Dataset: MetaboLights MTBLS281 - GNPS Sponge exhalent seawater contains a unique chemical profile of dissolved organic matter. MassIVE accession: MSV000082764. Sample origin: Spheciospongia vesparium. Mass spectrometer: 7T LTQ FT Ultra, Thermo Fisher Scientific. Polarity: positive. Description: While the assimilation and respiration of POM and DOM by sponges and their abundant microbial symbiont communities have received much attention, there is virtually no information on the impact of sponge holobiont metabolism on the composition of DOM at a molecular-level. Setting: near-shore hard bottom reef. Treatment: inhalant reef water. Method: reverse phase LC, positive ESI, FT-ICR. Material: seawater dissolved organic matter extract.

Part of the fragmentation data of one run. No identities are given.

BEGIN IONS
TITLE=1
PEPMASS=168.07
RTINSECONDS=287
97.8694 5
112.0785 6
121.9901 6
124.0483 8
125.1516 6
125.9483 100
126.8416 7
137.9539 14
139.9413 15
149.9542 61
151.0186 11
END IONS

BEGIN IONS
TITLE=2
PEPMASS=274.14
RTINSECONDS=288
210.1413 7
212.1091 7
214.1054 11
216.0977 7
228.1197 19
229.2251 4
230.1572 14
232.0753 5
238.0833 9
246.1355 11
256.0872 100
257.0209 9
259.2273 9
END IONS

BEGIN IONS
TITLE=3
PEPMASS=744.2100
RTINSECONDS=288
340.2392 10
341.2057 10
466.2941 10
507.4303 22
597.0643 11
628.2235 11
657.3164 27
690.2932 10
691.1040 14
697.3104 11
699.5072 25
700.1429 31
708.1309 27
712.1038 16
716.1619 11
725.6955 100
726.2487 86
727.0939 31
END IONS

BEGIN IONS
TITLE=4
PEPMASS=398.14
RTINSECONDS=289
334.1568 6
338.1220 5
352.0462 13
354.0929 8
362.0899 14
379.3308 8
380.0810 100
381.0582 16
END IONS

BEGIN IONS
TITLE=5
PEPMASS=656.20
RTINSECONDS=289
476.8954 5
519.6906 6
559.1949 5
593.5513 5
594.2977 8
610.0088 6
611.2200 5
611.7825 9
612.3417 18
619.9643 18
620.9839 12
624.3683 6
630.7648 6
633.7381 7
637.2219 13
638.1380 100
639.2425 27
647.7571 6
END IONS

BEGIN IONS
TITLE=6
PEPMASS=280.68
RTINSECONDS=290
181.1229 6
212.1527 9
218.0287 7
219.1332 7
220.0569 9
221.1347 11
222.1277 7
234.1431 20
235.0760 18
236.0523 16
237.0852 14
238.0473 7
244.1089 7
245.1365 15
253.2076 8
262.0736 100
263.1265 86
264.1041 8
END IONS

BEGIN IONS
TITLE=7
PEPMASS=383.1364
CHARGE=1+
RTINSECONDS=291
321.0975 6
337.0388 14
339.1759 12
347.0563 13
365.0847 100
366.0418 16
END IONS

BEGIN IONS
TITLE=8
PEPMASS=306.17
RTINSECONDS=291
95.9902 8
212.0782 6
219.9251 9
242.9003 5
245.9982 15
247.1552 5
256.0432 14
260.0555 19
261.0558 10
262.1046 22
263.0446 6
270.0183 10
271.0069 8
274.0750 57
278.1545 7
287.0692 6
288.0410 100
289.0233 32
END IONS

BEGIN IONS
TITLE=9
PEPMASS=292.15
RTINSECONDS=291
192.1396 4
204.0201 6
206.1093 4
228.0629 4
231.0768 5
232.1168 11
234.2020 5
246.1151 16
247.1665 8
248.1577 11
250.0304 5
256.1113 8
256.9743 6
260.2462 5
264.0546 8
273.1134 5
274.0899 100
275.0901 40
END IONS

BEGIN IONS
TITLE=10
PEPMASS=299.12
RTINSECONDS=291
237.0746 6
239.0695 7
253.0354 17
254.1128 8
255.1564 8
255.9710 5
263.0994 12
267.0656 6
280.1229 21
281.0795 100
281.9850 20
299.1198 10
END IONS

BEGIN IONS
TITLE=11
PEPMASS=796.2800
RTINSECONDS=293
271.0601 8
301.9507 8
354.9213 8
412.1952 10
488.9463 11
556.0385 9
598.1598 12
606.3911 10
686.5550 10
687.4784 9
696.1172 14
748.0909 15
751.7246 26
752.3561 13
760.0254 35
761.3135 16
778.1653 100
779.1434 12
END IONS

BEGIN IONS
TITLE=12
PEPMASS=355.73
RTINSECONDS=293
282.0277 9
292.0176 5
293.1306 6
294.1149 6
295.0947 4
296.0915 5
309.0775 9
310.0183 15
311.1059 10
312.0367 8
319.0172 11
319.9848 13
337.0447 100
338.1264 88
339.0404 9
END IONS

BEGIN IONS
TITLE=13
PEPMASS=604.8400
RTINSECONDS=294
506.2018 4
524.8383 8
542.1130 10
543.1724 9
550.7176 10
557.9287 8
560.2121 13
561.1467 7
568.3080 8
569.0943 20
586.1445 100
587.0342 91
588.2993 16
END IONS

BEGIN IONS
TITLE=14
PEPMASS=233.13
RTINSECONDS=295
148.1500 5
158.9079 4
161.1006 4
168.9939 4
173.0661 7
177.0173 9
179.0255 4
187.0627 56
188.0576 10
189.1583 54
189.9488 7
191.1333 14
201.0924 5
205.1163 39
215.0289 100
216.0926 37
END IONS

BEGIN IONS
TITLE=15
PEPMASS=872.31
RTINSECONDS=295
350.8406 11
439.2305 13
441.2158 13
492.1940 29
511.2392 13
550.4277 15
563.1398 12
571.6137 13
588.1845 12
774.3996 15
775.1030 19
782.8895 14
791.8693 18
826.0499 15
828.2358 41
836.0401 14
853.7579 45
854.2612 100
END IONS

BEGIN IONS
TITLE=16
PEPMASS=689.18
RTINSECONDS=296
321.1526 8
376.1494 9
512.1076 8
539.2955 13
591.2055 10
608.8481 11
609.4000 10
626.1792 8
644.3760 24
645.1715 13
652.1462 8
653.1854 33
670.1315 88
670.7367 45
671.2729 100
672.0910 27
678.7985 7
679.9238 8
END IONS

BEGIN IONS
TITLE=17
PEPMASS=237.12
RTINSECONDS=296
165.9700 12
175.0661 6
177.0061 6
191.0611 10
193.1554 5
195.0719 5
200.9936 4
209.0834 7
219.0904 100
220.0616 11
END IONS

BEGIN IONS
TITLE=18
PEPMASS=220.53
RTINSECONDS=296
136.1094 7
159.9465 9
161.0752 9
162.1647 6
164.1104 12
174.0663 24
175.0190 16
176.0670 16
177.1497 16
178.1861 25
179.0443 7
192.0862 16
193.0379 13
202.0031 74
202.9690 100
204.0392 14
204.9699 10
210.8779 7
END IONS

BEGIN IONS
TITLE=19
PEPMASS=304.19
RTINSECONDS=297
216.1234 7
230.0730 5
232.1469 4
240.0858 5
242.1487 8
243.9939 7
245.2206 5
246.1702 5
258.1051 26
259.0302 10
260.1307 13
261.1001 8
268.0115 14
268.9025 10
276.1614 8
286.0781 100
286.9675 54
288.0880 5
END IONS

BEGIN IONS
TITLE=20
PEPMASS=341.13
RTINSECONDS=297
277.1647 7
279.1109 7
295.0728 14
296.1269 7
297.0863 9
305.1516 12
313.0416 5
322.0879 5
323.0405 100
324.1330 18
END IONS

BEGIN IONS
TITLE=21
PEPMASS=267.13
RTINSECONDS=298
166.0256 7
179.0611 8
193.1487 4
205.0937 5
207.1753 5
221.0780 18
223.2198 8
225.0724 4
231.1482 7
239.2206 5
249.0520 100
250.1111 18
END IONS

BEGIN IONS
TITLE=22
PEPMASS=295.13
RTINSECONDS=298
233.0702 7
235.1794 6
248.1857 5
249.1083 19
250.1559 7
251.2005 14
259.1164 6
267.1774 6
276.1843 20
277.0951 100
278.0238 18
END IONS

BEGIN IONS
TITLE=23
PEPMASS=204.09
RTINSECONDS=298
120.0346 5
125.9030 40
137.9651 5
144.0282 11
158.1416 8
158.9771 4
159.9885 6
162.0226 10
167.8992 33
172.1141 4
176.1156 16
186.0247 100
186.9657 6
END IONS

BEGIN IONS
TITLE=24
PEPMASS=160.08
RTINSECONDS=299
98.9732 6
99.9971 29
100.9455 7
113.9186 21
119.0027 6
128.0572 9
131.9363 18
141.9464 100
142.9923 27
END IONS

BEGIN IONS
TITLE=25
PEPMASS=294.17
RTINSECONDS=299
206.1651 5
230.1705 5
232.0609 8
234.1002 11
248.0597 15
249.0960 8
250.0803 17
251.0405 4
258.1072 11
266.1188 5
275.1918 8
276.0623 100
277.0633 22
END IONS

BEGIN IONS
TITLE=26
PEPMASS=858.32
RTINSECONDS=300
343.1544 6
393.9986 6
422.4248 8
501.2355 7
564.1177 7
643.2730 18
659.3698 15
670.3251 12
684.2060 10
726.2491 9
745.9482 14
758.7922 13
796.2442 16
813.9826 21
814.5691 12
821.9846 28
840.0079 100
840.8553 28
END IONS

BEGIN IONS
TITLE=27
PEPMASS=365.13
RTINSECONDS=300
302.1643 5
303.1136 7
304.1724 6
305.1657 5
319.0783 14
320.1150 7
321.1145 9
329.0463 12
346.1547 18
347.1024 100
348.0442 25
END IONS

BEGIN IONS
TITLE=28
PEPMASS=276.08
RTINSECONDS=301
188.1843 5
202.0336 5
214.1652 12
216.1042 10
217.0281 10
218.1875 7
230.2238 20
231.0627 9
232.0740 24
233.2014 6
234.1242 8
240.1532 13
241.1196 7
248.1317 11
254.8212 6
257.1191 18
258.0999 100
259.0880 27
END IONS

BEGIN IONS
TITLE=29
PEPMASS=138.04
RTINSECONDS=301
83.9197 7
95.0202 18
95.9257 100
96.8894 27
97.9993 7
103.8787 9
105.9685 6
110.0285 51
110.8659 19
116.8842 6
119.9628 68
121.0520 23
122.0154 7
122.9846 9
END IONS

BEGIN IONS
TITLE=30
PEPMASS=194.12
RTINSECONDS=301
148.0402 100
175.9759 40
END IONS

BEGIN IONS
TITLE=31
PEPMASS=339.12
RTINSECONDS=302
277.1088 8
279.1029 4
293.1025 11
294.1076 6
295.1634 10
303.0805 7
311.1355 5
320.1300 8
321.0747 100
322.0553 13
END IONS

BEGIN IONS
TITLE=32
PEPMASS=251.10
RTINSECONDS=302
204.0454 4
205.1261 15
206.0947 6
207.0727 8
215.1487 6
223.0582 21
232.1076 20
233.0658 100
234.0520 11
END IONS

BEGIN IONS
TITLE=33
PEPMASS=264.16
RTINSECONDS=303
215.1105 26
218.0731 7
220.1413 10
232.1384 4
236.1172 6
246.1487 100
246.9935 8
END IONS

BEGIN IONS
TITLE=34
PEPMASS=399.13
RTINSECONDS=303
335.1912 6
337.1444 8
338.2673 6
339.1902 4
353.1726 9
355.2905 10
363.1617 15
364.1133 4
380.2400 11
381.0627 100
382.1003 22
END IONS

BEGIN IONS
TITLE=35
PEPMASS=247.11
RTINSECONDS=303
200.9920 5
203.0377 11
219.0534 8
228.9939 100
230.0009 9
END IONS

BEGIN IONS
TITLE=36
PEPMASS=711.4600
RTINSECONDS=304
251.0589 6
363.1451 4
486.1289 6
495.9408 9
528.6525 4
544.5831 5
603.2752 5
606.1944 5
610.0914 6
638.3099 5
667.1815 15
668.2360 17
675.2416 24
676.1171 6
676.7228 7
693.0512 100
694.1459 30
702.4552 27
END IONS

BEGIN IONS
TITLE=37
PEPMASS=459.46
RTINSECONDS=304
379.2346 5
396.1458 5
397.1783 6
399.1247 6
412.9914 7
414.2697 7
415.1187 15
416.2147 6
423.1654 19
424.1103 10
432.2884 5
441.0807 100
442.1176 71
443.0412 7
449.9633 10
END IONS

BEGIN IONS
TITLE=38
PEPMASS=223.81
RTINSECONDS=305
85.9268 5
119.9981 6
148.9585 7
150.0125 8
163.0189 14
164.0746 14
165.0425 7
177.0372 17
178.0033 22
179.1389 11
180.0698 7
180.9939 6
182.0514 7
189.0786 5
196.0817 6
205.1060 91
206.0599 100
207.0289 5
END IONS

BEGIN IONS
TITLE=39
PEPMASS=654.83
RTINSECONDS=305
547.1636 7
573.6322 6
575.1988 6
592.1241 5
593.2015 10
606.9390 7
608.2947 7
609.1136 15
610.0723 17
611.0627 21
613.1411 5
617.6995 6
618.3073 8
619.1414 24
623.7573 6
636.0957 100
637.1031 79
638.0146 5
END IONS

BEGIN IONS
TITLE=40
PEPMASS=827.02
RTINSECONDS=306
425.0900 26
504.1035 12
610.1624 12
707.4104 12
732.2197 15
762.9633 17
776.2051 23
781.8652 15
782.6223 20
783.3577 21
790.2760 30
790.9517 47
791.8195 23
795.9656 12
796.4786 13
808.2356 100
809.3518 91
827.0299 12
END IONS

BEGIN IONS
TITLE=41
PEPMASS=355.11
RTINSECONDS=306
291.0326 5
293.1438 5
295.0231 4
309.1286 11
310.0843 4
311.1104 10
319.1216 10
336.1377 20
337.0974 100
338.0205 13
END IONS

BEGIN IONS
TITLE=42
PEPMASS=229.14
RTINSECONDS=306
115.9526 19
128.9971 12
140.9969 5
146.9579 17
156.1451 5
168.9863 5
183.0785 10
184.1100 8
186.9516 5
193.0240 13
200.9892 15
210.1066 4
211.0327 100
212.0561 20
END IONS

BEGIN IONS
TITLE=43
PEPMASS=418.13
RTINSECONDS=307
328.3325 4
329.2349 7
346.0788 5
355.1892 5
356.1336 6
358.0969 7
364.9571 6
372.1241 12
373.0251 8
374.2094 16
381.9728 9
382.8504 27
390.1244 4
399.1392 18
400.1154 100
400.9813 50
END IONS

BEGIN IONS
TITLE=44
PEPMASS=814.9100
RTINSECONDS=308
323.0033 9
387.8875 9
403.8984 8
464.2000 9
537.9847 13
622.9960 13
657.2708 13
676.9785 22
735.1512 11
737.0852 9
766.0391 12
770.2715 32
779.1163 20
792.4861 20
796.1304 68
797.0978 100
798.0460 18
806.2496 11
END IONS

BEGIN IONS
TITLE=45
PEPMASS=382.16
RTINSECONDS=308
320.1241 6
336.0587 11
337.0652 4
338.1700 10
346.0977 10
350.2207 5
364.0605 100
365.0063 25
END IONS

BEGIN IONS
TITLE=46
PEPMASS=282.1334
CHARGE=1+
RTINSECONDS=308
194.1126 5
208.1067 5
222.0941 12
236.1675 15
238.0318 9
246.1154 7
254.0779 5
263.1838 26
264.0766 100
265.0576 15
END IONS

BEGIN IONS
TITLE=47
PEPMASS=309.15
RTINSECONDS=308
246.0425 5
247.1987 7
248.9973 5
263.0613 11
264.1455 5
265.0394 11
273.1024 8
290.2194 19
291.0901 100
292.0553 19
END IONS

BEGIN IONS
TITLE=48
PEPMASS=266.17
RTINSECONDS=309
178.0391 6
204.1354 5
206.1001 7
220.1005 17
221.1402 5
222.0155 13
230.1144 10
238.0475 7
248.0690 100
249.0815 16
END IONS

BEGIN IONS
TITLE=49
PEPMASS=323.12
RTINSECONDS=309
192.1660 7
259.0414 5
261.0813 8
262.0654 8
276.1258 4
277.0838 14
278.1060 9
279.0962 13
287.1444 13
291.0297 5
295.0176 6
304.2545 14
305.0811 100
305.9814 15
END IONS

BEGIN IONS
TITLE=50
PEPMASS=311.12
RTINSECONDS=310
249.1284 7
251.0391 5
265.0887 11
266.1425 5
267.0422 13
275.0742 12
282.9725 7
293.0511 100
294.0169 22
END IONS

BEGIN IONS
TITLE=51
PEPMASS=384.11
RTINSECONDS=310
252.0284 31
322.1754 7
324.1444 6
338.1158 17
339.1010 4
340.1108 12
348.0680 16
349.0283 6
366.1177 100
367.0258 17
END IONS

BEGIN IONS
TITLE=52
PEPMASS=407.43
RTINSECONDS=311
327.0818 4
343.1637 6
344.1670 5
345.1685 8
346.1510 7
347.1144 6
361.0858 13
362.0786 19
363.0893 14
364.2334 12
371.2088 11
372.1421 9
389.0735 100
390.1546 64
391.0867 6
397.9853 5
END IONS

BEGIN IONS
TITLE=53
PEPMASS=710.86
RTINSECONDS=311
370.2302 5
381.1602 5
393.1121 6
586.2801 7
612.4852 6
630.2476 7
649.2659 14
656.2452 21
657.1693 6
663.9710 5
665.4954 7
666.1805 17
667.2505 26
675.0908 18
688.6334 16
691.5070 14
692.0938 100
693.0099 71
END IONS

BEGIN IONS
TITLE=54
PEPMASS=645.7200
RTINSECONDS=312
371.0677 6
455.4296 6
506.2469 8
514.0898 6
555.3882 5
556.9712 6
586.3220 6
591.0079 11
599.1527 9
600.1267 8
601.2573 6
602.3468 12
608.9577 8
610.0631 18
611.1087 6
627.0253 100
628.0497 68
629.0374 10
END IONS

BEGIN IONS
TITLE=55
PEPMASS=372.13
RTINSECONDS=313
326.0436 8
327.0845 4
336.1425 13
336.9702 4
353.0780 12
354.0495 100
355.0526 17
END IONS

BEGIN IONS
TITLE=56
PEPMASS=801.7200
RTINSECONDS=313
296.9976 9
391.1265 11
442.9876 9
608.2774 12
673.7591 9
675.2569 11
685.9503 19
695.5526 13
703.9601 14
739.1760 22
741.3966 15
747.2793 11
754.9009 16
757.4127 14
765.2038 35
774.1713 10
782.8742 18
783.3954 100
END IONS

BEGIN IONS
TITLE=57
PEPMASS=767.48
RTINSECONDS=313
410.2237 23
605.7789 15
661.1579 17
670.5961 11
674.0308 14
687.0156 28
705.1243 13
721.1077 38
723.0746 21
730.9805 53
731.5850 26
734.8962 19
736.7308 18
748.4255 14
749.0184 100
749.7458 28
750.5266 25
759.0990 12
END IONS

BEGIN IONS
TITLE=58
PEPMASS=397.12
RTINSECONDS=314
317.1254 4
335.2408 6
337.3059 5
351.0393 11
352.1093 5
353.1815 13
361.0765 13
369.1729 5
378.1261 9
379.0772 100
380.1025 19
END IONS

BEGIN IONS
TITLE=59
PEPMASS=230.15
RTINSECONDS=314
84.8677 4
95.8919 12
97.0266 10
102.0113 7
111.9623 5
113.9429 35
125.9698 24
151.9903 14
153.0203 6
154.0186 7
166.8894 5
170.1327 13
183.9979 8
188.0874 10
194.0496 14
202.0559 5
212.0007 100
212.9715 15
END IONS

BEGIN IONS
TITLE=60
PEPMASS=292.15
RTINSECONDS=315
202.0432 6
218.1324 5
220.2071 5
230.2319 6
232.1065 8
234.0491 5
246.1659 15
247.1468 7
248.1771 15
249.1749 4
256.1660 6
257.0352 4
260.2029 5
264.1079 8
273.1849 9
274.1338 100
275.0826 22
292.1467 40
END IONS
